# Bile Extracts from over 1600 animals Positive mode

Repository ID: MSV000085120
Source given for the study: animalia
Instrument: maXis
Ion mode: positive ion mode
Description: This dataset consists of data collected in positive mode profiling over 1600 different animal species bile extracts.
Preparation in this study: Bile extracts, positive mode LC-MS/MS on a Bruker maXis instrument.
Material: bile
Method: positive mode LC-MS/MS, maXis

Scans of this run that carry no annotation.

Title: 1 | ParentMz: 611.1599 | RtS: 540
m/z	RelativeIntensity
611.161	100
200.950	53
135.002	11
184.079	7
270.978	7
218.897	5
226.952	5
158.959	5
167.038	4
200.915	4
216.935	4
271.977	4
226.928	3
223.057	3
$$$$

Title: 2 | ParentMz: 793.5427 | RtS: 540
m/z	RelativeIntensity
666.479	100
542.488	81
725.552	63
726.552	32
543.494	27
667.474	26
184.072	25
146.977	16
226.951	13
666.352	12
544.488	8
667.383	7
216.919	7
206.052	5
$$$$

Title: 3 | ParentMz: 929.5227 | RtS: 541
m/z	RelativeIntensity
725.550	100
666.484	46
726.560	42
542.481	36
226.947	25
667.469	20
927.743	18
726.514	17
543.490	15
146.976	12
725.402	10
727.560	9
270.964	9
200.950	8
$$$$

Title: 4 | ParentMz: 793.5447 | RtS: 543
m/z	RelativeIntensity
542.483	100
725.559	81
666.484	78
543.492	48
667.486	46
184.072	39
726.559	33
146.979	31
226.954	27
200.950	23
542.439	20
725.474	18
666.394	14
668.513	13
$$$$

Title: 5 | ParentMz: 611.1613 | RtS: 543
m/z	RelativeIntensity
200.953	100
611.162	94
609.138	26
216.919	16
226.947	15
270.976	11
184.068	9
268.950	8
223.062	8
143.105	6
336.911	6
200.886	6
132.977	6
158.957	6
$$$$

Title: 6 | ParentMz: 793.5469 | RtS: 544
m/z	RelativeIntensity
666.486	100
542.491	79
725.554	61
667.486	36
543.494	35
726.563	32
146.980	30
184.074	26
725.487	20
226.951	18
200.951	16
727.560	14
668.473	13
791.179	10
$$$$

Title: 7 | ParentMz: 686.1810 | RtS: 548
m/z	RelativeIntensity
299.059	100
223.063	82
355.067	67
683.235	59
245.077	53
225.042	51
684.237	44
356.065	32
300.061	30
285.009	27
359.025	20
357.065	18
224.061	17
297.077	16
$$$$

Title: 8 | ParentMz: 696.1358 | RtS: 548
m/z	RelativeIntensity
693.133	100
694.136	68
692.135	12
696.135	10
$$$$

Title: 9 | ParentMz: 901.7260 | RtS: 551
m/z	RelativeIntensity
901.727	100
899.770	10
620.462	10
625.510	9
619.475	9
597.487	8
647.506	8
623.495	7
666.478	6
621.459	6
645.484	5
897.760	5
898.763	5
184.070	5
$$$$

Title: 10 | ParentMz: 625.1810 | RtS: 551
m/z	RelativeIntensity
622.029	100
625.178	67
623.032	24
540.011	20
621.967	16
539.978	13
477.991	11
393.964	11
216.919	10
622.982	9
558.011	9
475.990	7
623.144	7
353.941	7
$$$$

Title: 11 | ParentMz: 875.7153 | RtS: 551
m/z	RelativeIntensity
875.711	100
571.481	11
593.460	10
600.490	7
226.954	6
597.500	6
647.507	6
873.617	6
749.499	5
149.140	5
549.459	5
595.462	5
575.496	5
184.893	5
$$$$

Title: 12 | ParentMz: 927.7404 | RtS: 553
m/z	RelativeIntensity
927.742	100
725.555	23
726.558	21
666.492	20
645.479	13
925.809	10
725.496	9
597.460	7
158.968	7
673.506	7
925.717	6
226.945	6
542.456	5
924.742	5
$$$$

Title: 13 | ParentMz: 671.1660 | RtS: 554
m/z	RelativeIntensity
671.164	100
355.069	7
669.170	6
299.067	4
669.597	3
227.017	3
225.033	2
285.007	2
223.055	2
357.044	2
545.358	2
362.933	2
228.044	2
431.159	2
$$$$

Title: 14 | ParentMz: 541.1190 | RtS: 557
m/z	RelativeIntensity
541.119	100
$$$$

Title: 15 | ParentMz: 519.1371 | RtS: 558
m/z	RelativeIntensity
299.059	100
167.054	53
300.059	27
344.975	23
225.042	15
301.057	15
281.052	14
283.032	13
149.045	12
239.094	12
359.028	9
168.056	7
345.975	7
415.036	6
$$$$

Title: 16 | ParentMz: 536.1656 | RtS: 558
m/z	RelativeIntensity
299.059	100
167.055	49
300.061	24
344.975	17
239.092	15
149.045	14
301.054	13
281.048	11
359.030	11
415.031	8
223.064	8
225.045	8
416.027	6
168.051	6
$$$$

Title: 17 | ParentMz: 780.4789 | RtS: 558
m/z	RelativeIntensity
780.475	100
400.198	10
184.077	9
456.266	8
146.979	7
666.491	7
216.929	7
542.486	7
226.945	6
200.946	6
734.468	5
400.059	5
725.550	5
401.192	5
$$$$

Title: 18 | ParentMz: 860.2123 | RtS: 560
m/z	RelativeIntensity
857.210	100
858.205	96
856.212	52
860.207	19
666.477	14
725.551	13
542.469	8
857.050	7
667.485	6
858.031	6
726.575	4
$$$$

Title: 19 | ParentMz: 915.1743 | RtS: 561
m/z	RelativeIntensity
915.177	100
226.952	5
270.964	4
725.561	4
498.907	3
301.054	3
801.566	3
357.043	3
299.068	3
200.933	3
666.479	3
855.196	3
542.470	3
785.503	2
$$$$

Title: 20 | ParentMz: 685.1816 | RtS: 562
m/z	RelativeIntensity
685.180	100
216.917	7
683.632	7
349.058	5
226.942	5
683.209	4
683.595	4
357.069	4
158.972	3
357.040	3
301.062	3
560.515	3
355.073	3
270.970	3
$$$$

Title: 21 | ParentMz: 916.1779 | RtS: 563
m/z	RelativeIntensity
916.182	100
200.952	13
569.385	12
725.550	12
216.920	11
430.890	8
244.948	7
667.478	7
589.513	6
226.939	6
782.504	6
543.444	5
218.916	5
365.148	5
$$$$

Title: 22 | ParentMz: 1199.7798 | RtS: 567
m/z	RelativeIntensity
1199.778	100
226.950	13
1197.750	8
726.573	3
725.493	3
725.551	3
420.849	2
158.958	2
1197.635	2
362.919	2
294.944	2
729.270	2
542.485	2
828.862	1
$$$$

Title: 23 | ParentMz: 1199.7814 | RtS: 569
m/z	RelativeIntensity
1199.781	100
725.559	15
226.944	14
1197.770	8
498.893	5
725.481	5
227.945	4
927.759	4
928.744	4
1065.706	3
488.746	3
474.898	3
756.770	3
$$$$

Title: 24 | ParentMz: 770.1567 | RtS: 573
m/z	RelativeIntensity
767.156	100
768.153	74
766.158	43
770.154	14
$$$$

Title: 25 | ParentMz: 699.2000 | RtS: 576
m/z	RelativeIntensity
184.074	100
226.953	50
699.202	37
158.964	27
200.954	21
362.934	16
697.183	12
645.367	7
697.612	6
362.901	6
232.915	6
697.127	5
270.930	5
270.977	5
$$$$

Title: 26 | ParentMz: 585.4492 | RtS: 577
m/z	RelativeIntensity
585.446	100
529.392	15
226.956	10
135.001	8
541.463	5
200.949	4
530.392	4
530.354	4
175.039	4
216.922	4
333.174	4
557.448	4
176.036	4
$$$$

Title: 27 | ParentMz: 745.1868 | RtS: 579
m/z	RelativeIntensity
745.182	100
200.953	61
336.920	21
270.976	17
226.951	12
134.995	8
270.941	5
216.920	5
404.916	5
226.002	5
184.072	5
195.110	5
218.916	5
743.658	5
$$$$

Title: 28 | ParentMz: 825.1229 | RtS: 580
m/z	RelativeIntensity
825.131	100
226.954	54
158.960	13
216.924	11
244.987	10
135.002	9
264.267	9
336.929	7
352.901	7
270.978	6
351.017	6
294.954	6
337.105	6
315.136	6
$$$$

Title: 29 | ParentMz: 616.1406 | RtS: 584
m/z	RelativeIntensity
616.140	100
357.065	8
358.068	5
241.093	5
356.068	4
239.096	4
301.063	3
240.094	3
286.999	3
299.059	3
359.074	3
355.067	2
300.060	2
167.056	2
$$$$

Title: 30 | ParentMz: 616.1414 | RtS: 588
m/z	RelativeIntensity
616.139	100
357.067	9
356.072	7
358.065	6
239.092	6
167.057	5
240.094	5
301.057	5
359.068	4
287.005	4
421.998	4
241.093	4
355.065	3
223.082	3
$$$$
